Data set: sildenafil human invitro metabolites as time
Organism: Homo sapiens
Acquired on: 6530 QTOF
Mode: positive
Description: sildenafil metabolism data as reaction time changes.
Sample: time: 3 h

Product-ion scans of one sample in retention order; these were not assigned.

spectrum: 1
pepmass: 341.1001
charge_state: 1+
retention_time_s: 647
mz: [100.9318, 112.8962, 120.8863, 134.1385, 136.0349, 157.0339, 162.9257, 164.8957, 202.9092, 202.9735, 208.8988, 220.9163, 221.0138, 226.0305, 249.8199, 300.7289]
rel: [11, 11, 6, 4, 6, 6, 4, 20, 100, 13, 36, 66, 4, 4, 9, 4]

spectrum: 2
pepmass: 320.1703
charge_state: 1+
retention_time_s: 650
mz: [100.0490, 101.0440, 120.9511, 136.9171, 141.8815, 150.9028, 161.0078, 180.8987, 184.9084, 186.0625, 189.0834, 198.8815, 202.9046, 215.8611, 216.8814, 216.9322, 220.9189, 232.1660, 276.8269]
rel: [100, 29, 8, 6, 21, 6, 13, 5, 22, 12, 5, 15, 55, 12, 13, 10, 18, 15, 9]

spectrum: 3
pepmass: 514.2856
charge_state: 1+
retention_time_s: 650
mz: [100.0447, 100.1230, 109.0613, 110.0733, 111.0334, 117.0535, 122.0122, 129.0946, 132.8824, 144.0345, 183.0194, 184.0043, 187.1226, 215.0797, 221.0188, 221.0680, 231.1673, 235.0807, 250.3077, 260.8534, 272.1237, 304.9614, 318.7899, 358.8427, 370.8330, 415.9932, 428.1804, 452.0109, 473.8246, 479.8246, 479.9230, 501.1884]
rel: [50, 5, 32, 20, 8, 57, 100, 12, 32, 5, 12, 5, 35, 9, 24, 7, 6, 30, 12, 15, 34, 10, 14, 16, 6, 6, 8, 6, 6, 5, 5, 5]

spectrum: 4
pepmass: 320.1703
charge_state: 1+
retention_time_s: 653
mz: [100.0499, 100.0931, 101.0645, 109.8573, 109.9413, 127.9136, 128.8698, 129.0048, 143.0263, 144.9241, 154.8963, 159.9081, 160.9034, 174.1611, 182.9052, 182.9391, 183.0820, 184.8992, 213.8479, 220.7770, 220.9124, 233.9521, 238.8850, 240.8428, 308.2325]
rel: [62, 11, 30, 4, 5, 74, 100, 8, 9, 33, 54, 7, 12, 8, 31, 10, 51, 42, 11, 5, 13, 5, 6, 11, 5]

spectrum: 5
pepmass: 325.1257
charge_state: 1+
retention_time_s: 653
mz: [104.9507, 105.0354, 106.0315, 106.0629, 111.0756, 114.9699, 116.8926, 129.0477, 136.9051, 138.9076, 142.0827, 164.0760, 176.8764, 178.8765, 184.8980, 184.9976, 202.9058, 202.9999, 206.9389, 209.1204, 215.8789, 220.8638, 220.9173, 228.8752, 232.8620, 259.0314, 280.8368, 280.9161, 289.2380]
rel: [42, 5, 31, 9, 7, 49, 17, 27, 5, 9, 45, 5, 13, 5, 30, 7, 100, 5, 28, 10, 16, 16, 66, 29, 8, 5, 36, 12, 5]

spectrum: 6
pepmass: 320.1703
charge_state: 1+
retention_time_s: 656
mz: [100.0479, 115.9634, 116.9334, 125.0541, 127.8572, 128.9444, 138.0701, 146.9172, 159.9010, 164.0232, 170.8734, 176.8811, 182.9119, 202.9138, 210.8923, 218.8869, 220.9376, 256.8211]
rel: [100, 18, 6, 11, 5, 6, 4, 5, 6, 12, 15, 25, 13, 27, 9, 11, 8, 17]

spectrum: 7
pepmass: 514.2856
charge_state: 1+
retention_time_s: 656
mz: [100.0478, 103.9070, 117.0519, 118.0527, 140.9153, 149.1074, 161.8024, 174.1682, 185.0536, 185.2173, 219.9867, 222.9428, 222.9940, 237.0296, 237.0708, 245.9086, 270.3387, 288.8387, 334.8562, 335.0868, 335.9840, 340.1513, 342.8612, 347.7135, 348.8478, 352.7999, 372.0804, 377.0098, 426.7586, 456.2099, 463.7481, 497.5639]
rel: [32, 9, 100, 66, 11, 5, 5, 12, 41, 6, 18, 28, 7, 28, 8, 5, 5, 14, 85, 6, 14, 24, 6, 5, 12, 21, 8, 5, 12, 13, 5, 5]

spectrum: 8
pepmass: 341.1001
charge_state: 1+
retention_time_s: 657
mz: [100.8689, 104.9692, 122.0782, 122.1291, 128.0631, 140.9581, 142.9563, 147.1151, 157.8939, 162.1312, 180.8939, 202.1268, 202.9148, 204.9055, 220.9200, 228.8607, 232.8453, 232.8943, 234.9133, 235.0432, 251.8172, 254.8331, 306.7484]
rel: [7, 7, 52, 5, 44, 15, 11, 44, 9, 9, 14, 26, 7, 13, 17, 39, 43, 100, 26, 6, 17, 35, 11]

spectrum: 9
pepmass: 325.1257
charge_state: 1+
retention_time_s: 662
mz: [104.0853, 105.0714, 118.9208, 134.0509, 136.0741, 136.1040, 138.0615, 140.0182, 152.0625, 152.9061, 164.8709, 184.8913, 185.9213, 188.9249, 189.1256, 194.9176, 195.0202, 202.9065, 203.0801, 204.9075, 209.0561, 210.0323, 220.9301, 270.8519, 287.9833, 317.7844, 319.1088]
rel: [19, 11, 23, 8, 37, 6, 9, 51, 20, 7, 20, 18, 6, 14, 5, 59, 8, 100, 7, 17, 31, 9, 7, 5, 5, 5, 13]

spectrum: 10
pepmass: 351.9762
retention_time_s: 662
mz: [100.0742, 107.0704, 117.0623, 118.0675, 152.8966, 158.1023, 164.9025, 167.1019, 175.0305, 191.0380, 202.9055, 214.8582, 215.8680, 220.9202, 222.0251, 231.8617, 232.8705]
rel: [4, 11, 10, 6, 26, 9, 13, 4, 6, 19, 12, 100, 18, 16, 5, 4, 34]

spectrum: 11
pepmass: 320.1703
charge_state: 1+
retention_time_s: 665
mz: [100.0479, 103.0267, 113.0135, 144.9155, 152.8992, 159.8982, 168.8946, 184.9085, 192.8766, 202.9070, 214.8691, 220.9189, 240.8577, 262.8844, 269.2324, 280.0925]
rel: [100, 8, 6, 6, 11, 8, 13, 14, 4, 62, 5, 38, 8, 10, 5, 7]

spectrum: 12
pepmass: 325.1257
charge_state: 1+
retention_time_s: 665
mz: [107.0317, 118.9199, 129.0548, 136.9325, 145.1009, 147.0177, 155.0299, 159.8784, 161.7953, 162.9218, 183.9341, 193.0750, 202.9066, 203.1370, 204.9935, 216.9325, 219.0254, 220.9140, 234.9267, 244.0235, 246.2588, 249.8201, 280.0625, 291.2469]
rel: [5, 11, 33, 7, 37, 7, 37, 5, 6, 17, 6, 63, 100, 6, 6, 17, 11, 39, 9, 18, 9, 5, 6, 6]

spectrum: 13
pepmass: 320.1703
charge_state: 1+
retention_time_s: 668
mz: [100.0458, 100.9485, 112.9007, 118.9127, 122.0901, 125.0610, 131.0363, 140.9436, 142.9160, 148.9091, 156.9194, 158.9330, 159.9035, 171.0715, 174.8761, 200.1341, 202.9072, 204.1557, 212.8515, 214.8581, 214.9056, 234.8602, 243.8819]
rel: [100, 33, 20, 10, 11, 7, 4, 14, 12, 12, 7, 7, 7, 12, 10, 5, 32, 4, 12, 13, 6, 15, 8]

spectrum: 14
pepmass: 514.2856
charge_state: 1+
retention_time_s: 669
mz: [100.0481, 100.1102, 101.0539, 101.0734, 125.0516, 153.0424, 155.8781, 161.0750, 170.8911, 173.0601, 187.8603, 191.8910, 192.8764, 221.0892, 230.9063, 246.1492, 253.1587, 253.1876, 253.2266, 258.8970, 274.8945, 308.0415, 350.6994, 378.7745, 378.8542, 393.7763, 410.1197, 416.4023, 451.4294, 457.0049, 463.0829, 487.1959]
rel: [100, 16, 24, 16, 29, 7, 5, 5, 8, 34, 5, 5, 8, 6, 8, 11, 20, 22, 6, 11, 5, 6, 16, 39, 11, 6, 16, 6, 5, 8, 8, 33]

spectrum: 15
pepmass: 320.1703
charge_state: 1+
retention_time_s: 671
mz: [100.0447, 100.1172, 115.0495, 120.9518, 125.0626, 134.9415, 134.9811, 156.9540, 161.9873, 184.8903, 193.8619, 198.9732, 202.9081, 215.0315, 215.1583, 220.9117, 224.1839, 242.8671]
rel: [83, 4, 9, 14, 20, 37, 10, 13, 32, 12, 28, 11, 100, 22, 6, 6, 4, 21]

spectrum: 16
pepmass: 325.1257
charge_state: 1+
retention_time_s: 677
mz: [106.9043, 108.0822, 109.1030, 109.9413, 118.9792, 124.0716, 130.9555, 136.8564, 142.1513, 202.9085, 204.9239, 209.2115, 220.9121, 223.1420, 244.8777, 293.2040]
rel: [6, 11, 21, 5, 5, 12, 5, 5, 5, 100, 28, 5, 26, 37, 20, 5]

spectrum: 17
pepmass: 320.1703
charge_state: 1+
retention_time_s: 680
mz: [100.0468, 100.1187, 118.9393, 121.9600, 125.0635, 136.0017, 154.9860, 155.8578, 156.9484, 168.9063, 182.9194, 184.8994, 202.9074, 203.2019, 214.8332, 220.9161, 232.8979, 242.1617, 261.8486, 264.3235, 288.2724, 315.1232]
rel: [55, 12, 12, 14, 18, 5, 4, 5, 25, 10, 7, 25, 93, 10, 21, 100, 30, 8, 5, 9, 5, 4]

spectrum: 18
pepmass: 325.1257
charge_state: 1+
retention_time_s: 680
mz: [111.0795, 118.9179, 119.0822, 122.9443, 123.0761, 132.8732, 140.9110, 159.0364, 159.0603, 173.1300, 184.8968, 185.0151, 188.9093, 188.9315, 202.9089, 205.7606, 206.9346, 220.9155, 234.0616, 235.8049, 271.1393]
rel: [23, 43, 42, 19, 9, 21, 9, 10, 8, 30, 8, 4, 8, 8, 100, 8, 10, 6, 4, 15, 4]

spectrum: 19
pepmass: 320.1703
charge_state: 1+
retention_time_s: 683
mz: [100.0099, 100.0476, 100.1371, 100.8506, 101.0611, 103.0712, 113.0050, 121.0896, 128.9884, 136.9298, 158.9196, 182.9102, 184.8979, 186.9105, 190.9471, 197.8499, 202.9091, 220.8663]
rel: [8, 100, 6, 6, 28, 12, 10, 10, 10, 12, 20, 15, 7, 9, 8, 10, 48, 7]

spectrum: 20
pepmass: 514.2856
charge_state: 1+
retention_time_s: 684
mz: [100.0492, 100.1307, 143.0654, 236.9768, 247.8785, 267.1242, 278.8093, 284.1877, 285.8149, 305.8139, 305.8552, 333.8589, 345.8053, 375.3886, 384.7265, 412.3006, 421.8577, 422.7896, 443.8021, 476.4451, 496.7087, 507.3309]
rel: [100, 29, 31, 6, 29, 19, 16, 7, 15, 34, 6, 34, 12, 6, 13, 7, 21, 9, 7, 6, 6, 6]

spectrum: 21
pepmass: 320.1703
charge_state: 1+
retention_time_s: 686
mz: [100.0494, 100.1283, 101.0645, 121.9352, 122.9498, 125.0603, 128.9475, 130.8858, 140.9084, 140.9463, 153.9012, 158.9028, 166.9471, 172.0711, 172.8707, 182.9811, 184.0651, 184.8996, 198.8933, 202.9046, 216.8697, 216.9182, 218.7510, 220.9223, 221.0323, 223.2244, 264.0506, 265.8153, 277.2168, 299.9421, 315.3163, 317.7624]
rel: [100, 6, 5, 4, 54, 34, 59, 11, 39, 25, 35, 6, 6, 19, 20, 6, 4, 8, 13, 87, 16, 8, 11, 21, 6, 6, 4, 12, 4, 4, 8, 6]

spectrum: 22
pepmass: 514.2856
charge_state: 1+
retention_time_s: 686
mz: [102.1046, 116.1244, 117.0496, 137.0764, 145.1636, 169.1586, 174.1397, 182.1919, 214.2677, 216.8577, 270.2352, 306.8638, 318.8347, 329.8502, 329.8963, 336.7738, 342.3648, 353.8693, 390.4206, 400.7731, 401.7202, 419.4157, 435.2844, 439.6606, 444.4259, 451.0768, 476.2201, 486.3927]
rel: [14, 12, 16, 18, 12, 15, 19, 77, 10, 10, 12, 20, 25, 12, 14, 31, 12, 10, 10, 14, 100, 13, 21, 12, 14, 10, 12, 10]

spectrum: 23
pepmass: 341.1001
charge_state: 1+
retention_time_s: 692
mz: [102.0236, 105.0647, 105.0979, 114.9569, 124.9440, 126.0883, 134.9355, 140.9065, 142.0734, 148.0419, 148.1913, 176.9371, 202.9037, 206.8899, 212.9683, 220.9151, 283.8291]
rel: [14, 9, 5, 8, 13, 7, 5, 13, 36, 100, 7, 5, 46, 5, 9, 13, 16]

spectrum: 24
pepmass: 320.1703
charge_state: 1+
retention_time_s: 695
mz: [100.0452, 100.8971, 101.0531, 102.9769, 103.0085, 108.0504, 120.9469, 125.0575, 128.9404, 142.0217, 157.0990, 159.8933, 161.8951, 162.8453, 168.9001, 172.8593, 178.8919, 181.8277, 185.0996, 185.8674, 188.8576, 202.9189, 210.9165, 220.9153, 256.8264, 262.8823]
rel: [99, 7, 100, 39, 6, 27, 46, 14, 17, 4, 13, 39, 16, 5, 13, 8, 7, 8, 5, 10, 6, 28, 6, 27, 9, 4]

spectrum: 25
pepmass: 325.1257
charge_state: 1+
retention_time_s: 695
mz: [133.0218, 152.8953, 157.1060, 164.8669, 172.8606, 175.9426, 176.1347, 185.9194, 199.0734, 199.1087, 202.9066, 203.1291, 206.8201, 217.0397, 219.1808, 220.9123, 262.8579, 262.8928, 300.0661]
rel: [28, 9, 14, 11, 9, 14, 4, 9, 13, 10, 100, 5, 10, 10, 5, 13, 10, 11, 6]

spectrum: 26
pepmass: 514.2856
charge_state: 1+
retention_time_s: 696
mz: [100.0475, 117.0489, 248.2031, 260.0093, 280.8975, 329.8257, 355.0295, 389.9926, 391.7929, 409.3666, 453.8195, 473.3041]
rel: [100, 31, 5, 6, 17, 7, 7, 11, 14, 9, 5, 8]

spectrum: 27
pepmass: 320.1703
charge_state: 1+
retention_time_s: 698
mz: [100.0486, 113.9782, 118.9168, 125.0235, 125.0519, 130.8816, 136.9401, 142.8849, 147.1138, 152.9092, 156.0867, 156.1069, 159.8966, 179.0298, 180.8958, 202.9126, 214.8537, 220.8904, 240.8518, 276.8396]
rel: [100, 6, 4, 8, 11, 5, 5, 9, 8, 20, 5, 4, 26, 5, 8, 29, 30, 4, 8, 7]

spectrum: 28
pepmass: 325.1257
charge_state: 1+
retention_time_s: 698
mz: [100.0542, 112.9699, 116.9935, 118.1097, 129.1267, 160.9239, 178.9271, 184.0823, 190.8786, 193.0635, 202.9082, 219.0762, 220.9141, 222.0876, 222.9117, 244.8951, 254.9080, 262.8780, 299.6872]
rel: [5, 7, 27, 4, 44, 13, 33, 6, 9, 23, 100, 32, 36, 12, 33, 22, 4, 14, 5]

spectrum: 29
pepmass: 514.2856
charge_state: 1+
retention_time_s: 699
mz: [100.0505, 105.0728, 107.9753, 111.0437, 117.0418, 117.0803, 151.1978, 151.9449, 187.0530, 191.9069, 227.1832, 277.0040, 277.0273, 282.7568, 288.7123, 288.8205, 294.7863, 308.0834, 364.8732, 410.8083, 453.2801, 458.0714, 483.8981, 510.0681]
rel: [100, 14, 5, 22, 39, 8, 5, 5, 8, 5, 41, 9, 9, 6, 6, 10, 6, 9, 28, 17, 5, 8, 5, 7]

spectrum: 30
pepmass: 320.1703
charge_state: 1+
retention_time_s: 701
mz: [100.0501, 101.0555, 118.9168, 121.0986, 125.0652, 127.0401, 131.0338, 142.9516, 154.8946, 155.0843, 157.9385, 168.9003, 182.9114, 182.9400, 184.9041, 184.9387, 186.9901, 188.9059, 202.9080, 220.9188, 255.8330, 256.8278, 296.8138]
rel: [100, 8, 16, 28, 10, 6, 10, 15, 25, 8, 31, 9, 7, 6, 25, 7, 5, 8, 18, 24, 9, 14, 14]

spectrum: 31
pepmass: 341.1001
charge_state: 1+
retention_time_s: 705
mz: [115.0844, 131.0036, 131.0326, 142.9699, 145.1041, 151.9146, 165.9962, 170.8793, 202.9059, 219.9103, 220.9234, 258.9315, 261.2408, 265.7842, 265.8677, 270.1975, 271.1602, 304.8548, 322.6501]
rel: [37, 10, 7, 20, 25, 46, 7, 12, 100, 13, 55, 10, 21, 34, 6, 8, 7, 14, 6]

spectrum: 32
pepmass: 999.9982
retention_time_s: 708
mz: [455.4589, 556.7462, 607.4913, 745.3335, 855.2115, 855.3965, 855.5469, 855.6066, 855.7943]
rel: [4, 9, 4, 5, 100, 15, 25, 14, 5]

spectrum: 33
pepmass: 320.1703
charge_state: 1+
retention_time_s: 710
mz: [100.0477, 102.0496, 130.9714, 153.0412, 182.8640, 184.9061, 202.9105, 203.2518, 215.8524]
rel: [100, 5, 9, 4, 21, 4, 42, 4, 9]

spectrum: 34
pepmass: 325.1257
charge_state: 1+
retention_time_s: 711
mz: [102.9800, 126.9750, 129.0712, 140.0739, 151.0846, 155.0214, 158.0236, 161.9043, 162.9776, 163.1316, 175.2052, 177.8832, 182.1453, 189.9326, 192.0602, 192.0894, 202.9124, 202.9795, 205.8941, 211.1107, 220.9301, 232.8564, 233.1414, 246.8922, 254.7814, 266.8842, 277.2533, 283.6862, 290.8574, 292.0192, 307.8400]
rel: [33, 37, 17, 5, 89, 19, 5, 10, 68, 5, 5, 18, 5, 12, 9, 10, 100, 10, 13, 16, 7, 45, 5, 27, 5, 7, 6, 5, 8, 5, 7]

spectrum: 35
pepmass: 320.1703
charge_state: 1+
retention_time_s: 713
mz: [100.0447, 101.0526, 107.0772, 125.0555, 127.9927, 132.9079, 144.9205, 189.8829, 202.9070, 220.9216, 274.8338]
rel: [100, 23, 9, 5, 7, 8, 7, 12, 21, 8, 11]

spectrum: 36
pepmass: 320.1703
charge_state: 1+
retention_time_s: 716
mz: [100.0191, 100.0457, 100.0931, 100.9297, 101.0588, 109.9965, 117.0427, 128.0591, 128.1161, 128.8720, 128.9410, 130.0679, 135.0424, 136.9127, 145.0088, 146.0210, 156.8922, 159.8914, 169.0844, 172.8969, 173.9874, 184.8960, 185.1007, 194.8509, 196.8636, 198.8864, 200.9035, 201.1757, 201.9158, 202.9086, 214.8555, 214.8959, 220.9277, 223.8381, 240.8640, 256.8697]
rel: [11, 100, 6, 26, 7, 6, 18, 23, 10, 26, 45, 9, 19, 11, 17, 17, 8, 6, 34, 34, 6, 55, 8, 31, 34, 6, 30, 8, 21, 92, 14, 6, 28, 16, 19, 8]

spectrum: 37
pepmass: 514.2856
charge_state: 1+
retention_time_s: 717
mz: [100.0471, 100.1343, 116.0727, 127.0736, 127.0920, 161.0779, 170.9475, 170.9744, 211.0867, 216.8902, 221.0826, 225.9961, 238.8710, 238.9224, 243.9263, 249.8692, 253.0912, 267.8972, 268.0255, 289.1129, 313.8386, 346.4227, 369.1899, 390.6740, 420.9473, 429.7425, 442.4638, 491.0370, 494.0479]
rel: [100, 5, 95, 13, 10, 33, 23, 22, 6, 46, 39, 6, 12, 5, 49, 13, 21, 8, 8, 10, 65, 6, 6, 16, 6, 5, 5, 5, 5]

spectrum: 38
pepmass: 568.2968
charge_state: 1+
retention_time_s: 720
mz: [100.0489, 129.1094, 145.0573, 145.1552, 161.8461, 167.0803, 167.1335, 197.0412, 264.7115, 265.1545, 296.7238, 300.8500, 325.0695, 344.7889, 389.1598, 407.7437, 450.3233, 452.7917, 456.2444, 489.0475, 502.1252, 519.8101, 556.6998, 565.3942]
rel: [100, 14, 16, 4, 4, 36, 5, 14, 6, 5, 5, 5, 6, 5, 8, 9, 4, 11, 7, 5, 47, 4, 5, 4]

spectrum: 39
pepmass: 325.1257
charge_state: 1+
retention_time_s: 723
mz: [111.0532, 128.8664, 132.0813, 141.9270, 144.9227, 153.0383, 188.0819, 201.9966, 202.9103, 204.9064, 214.8587, 220.9202, 221.0988, 227.8242, 248.7778]
rel: [11, 62, 24, 9, 9, 11, 5, 5, 100, 13, 5, 33, 13, 10, 26]

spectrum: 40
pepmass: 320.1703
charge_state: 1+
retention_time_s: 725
mz: [100.0464, 100.9237, 121.0340, 125.0642, 134.8969, 140.9190, 145.9878, 156.0981, 159.8969, 160.8989, 160.9769, 161.0568, 186.0365, 194.8652, 202.9087, 210.0735, 230.0502, 247.2339, 262.8866, 282.2995, 289.3157, 302.1440]
rel: [68, 10, 11, 48, 7, 59, 13, 18, 20, 100, 10, 10, 7, 25, 52, 6, 7, 7, 16, 5, 6, 32]
